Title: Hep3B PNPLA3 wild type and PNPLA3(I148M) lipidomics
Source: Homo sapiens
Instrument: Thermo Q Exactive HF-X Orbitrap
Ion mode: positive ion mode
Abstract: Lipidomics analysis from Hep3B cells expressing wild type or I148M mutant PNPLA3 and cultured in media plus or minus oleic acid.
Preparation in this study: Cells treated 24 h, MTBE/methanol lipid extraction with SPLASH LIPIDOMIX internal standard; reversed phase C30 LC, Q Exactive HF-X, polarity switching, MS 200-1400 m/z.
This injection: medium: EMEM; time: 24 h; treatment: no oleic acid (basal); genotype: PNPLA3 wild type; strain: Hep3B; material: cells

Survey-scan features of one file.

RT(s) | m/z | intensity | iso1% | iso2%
714 | 214.3834 | 2.8e6 | - | -
714 | 807.6372 | 1.2e6 | - | -
714 | 1619.1795 | 9.0e5 | - | -
714 | 746.9335 | 9.0e5 | - | -
715 | 819.6087 | 1.9e6 | - | -
715 | 831.5701 | 1.8e6 | - | -
716 | 339.2889 | 2.4e6 | - | -
716 | 684.2022 | 1.5e6 | - | -
716 | 591.5331 | 1.1e6 | - | -
717 | 601.5183 | 5.2e6 | - | -
717 | 1580.1601 | 1.4e6 | - | -
717 | 1450.0846 | 7.4e5 | - | -
718 | 1550.1133 | 2.9e6 | 93 | 99
718 | 1488.0989 | 1.9e6 | 101 | -
718 | 868.5879 | 1.2e6 | - | -
718 | 1575.1157 | 1.0e6 | - | -
718 | 743.5699 | 8.7e5 | - | -
718 | 746.1896 | 8.6e5 | - | -
719 | 818.5677 | 5.8e6 | 59 | -
719 | 1519.1475 | 3.8e6 | 59 | -
719 | 1512.0972 | 3.4e6 | 83 | 101
719 | 1508.0683 | 2.7e6 | 77 | 67
719 | 702.5356 | 1.1e6 | - | -
719 | 571.4604 | 7.0e5 | - | -
720 | 889.5786 | 7.6e6 | 54 | 17
720 | 1532.0636 | 2.6e6 | 114 | -
720 | 1576.1309 | 2.1e6 | 87 | 72
720 | 1657.1225 | 1.7e6 | - | -
720 | 778.8995 | 1.0e6 | - | -
720 | 1524.0973 | 9.6e5 | - | -
720 | 817.3868 | 9.4e5 | - | -
720 | 762.5625 | 8.9e5 | - | -
720 | 726.5029 | 7.1e5 | - | -
720 | 1538.1081 | 2.7e6 | 75 | -
720 | 1560.0950 | 1.5e6 | - | -
720 | 1655.1097 | 1.4e6 | - | -
720 | 685.2031 | 9.3e5 | - | -
720 | 800.5426 | 8.4e5 | - | -
721 | 930.6052 | 7.5e6 | 50 | 25
721 | 653.5493 | 4.7e6 | 59 | 19
721 | 563.5028 | 2.8e6 | 36 | -
721 | 1515.1181 | 2.3e6 | - | -
721 | 913.5786 | 2.0e6 | 53 | -
721 | 911.5614 | 1.3e6 | - | -
722 | 1536.0949 | 2.3e6 | 68 | -
722 | 1496.0697 | 1.1e6 | 70 | -
722 | 1476.0988 | 1.0e6 | 75 | -
722 | 1472.0641 | 9.5e5 | - | -
722 | 1579.1486 | 9.5e5 | - | -
722 | 1559.0853 | 7.0e5 | - | -
722 | 1474.0759 | 6.8e5 | - | -
723 | 627.5339 | 5.0e6 | 49 | -
723 | 790.5359 | 3.1e6 | 33 | -
723 | 1564.1249 | 9.9e5 | 89 | -
723 | 1561.1005 | 9.4e5 | 73 | -
723 | 796.6285 | 7.4e5 | - | -
723 | 763.5661 | 6.9e5 | - | -
723 | 674.5092 | 6.7e5 | - | -
723 | 615.4861 | 6.3e5 | - | -
724 | 692.5579 | 3.4e6 | - | -
724 | 716.5564 | 2.1e6 | 56 | -
724 | 302.7883 | 7.3e5 | - | -
725 | 589.5183 | 3.7e6 | 42 | -
725 | 1548.0972 | 9.5e5 | - | -
725 | 720.5886 | 6.5e5 | - | -
726 | 792.5896 | 5.9e6 | 58 | -
726 | 1498.0825 | 1.4e6 | 88 | 91
726 | 851.5628 | 1.1e6 | - | -
726 | 1522.0833 | 1.1e6 | - | -
726 | 752.5203 | 1.0e6 | - | -
726 | 672.5248 | 8.7e5 | - | -
726 | 1484.0674 | 5.9e5 | - | -
727 | 556.4415 | 1.2e6 | - | -
727 | 848.5546 | 9.0e5 | - | -
727 | 1370.0917 | 6.5e5 | - | -
727 | 746.4895 | 1.4e6 | - | -
727 | 1501.1000 | 1.2e6 | 76 | -
727 | 496.4204 | 8.0e5 | - | -
727 | 695.6442 | 6.4e5 | - | -
728 | 713.6549 | 2.1e6 | 73 | -
728 | 693.5610 | 1.6e6 | - | -
728 | 1344.0791 | 1.1e6 | 92 | -
728 | 1528.1229 | 1.0e6 | - | -
728 | 1313.1060 | 7.6e5 | - | -
729 | 1098.0124 | 7.0e6 | 93 | 30
729 | 264.2682 | 4.5e6 | 14 | -
729 | 502.4977 | 3.6e6 | 35 | -
729 | 1076.0310 | 1.6e6 | 82 | -
729 | 776.5150 | 1.6e6 | - | -
729 | 1332.0798 | 9.6e5 | - | -
729 | 639.5340 | 9.2e5 | - | -
729 | 1523.0895 | 8.1e5 | - | -
729 | 765.5232 | 5.8e5 | - | -
730 | 613.5185 | 4.6e6 | 40 | 14
730 | 582.5563 | 1.9e6 | 35 | -
730 | 282.2787 | 9.0e5 | - | -
730 | 1508.0689 | 8.5e5 | 98 | -
730 | 863.5633 | 6.1e5 | - | -
731 | 576.4748 | 2.6e6 | 35 | -
731 | 1306.0629 | 1.5e6 | 64 | -
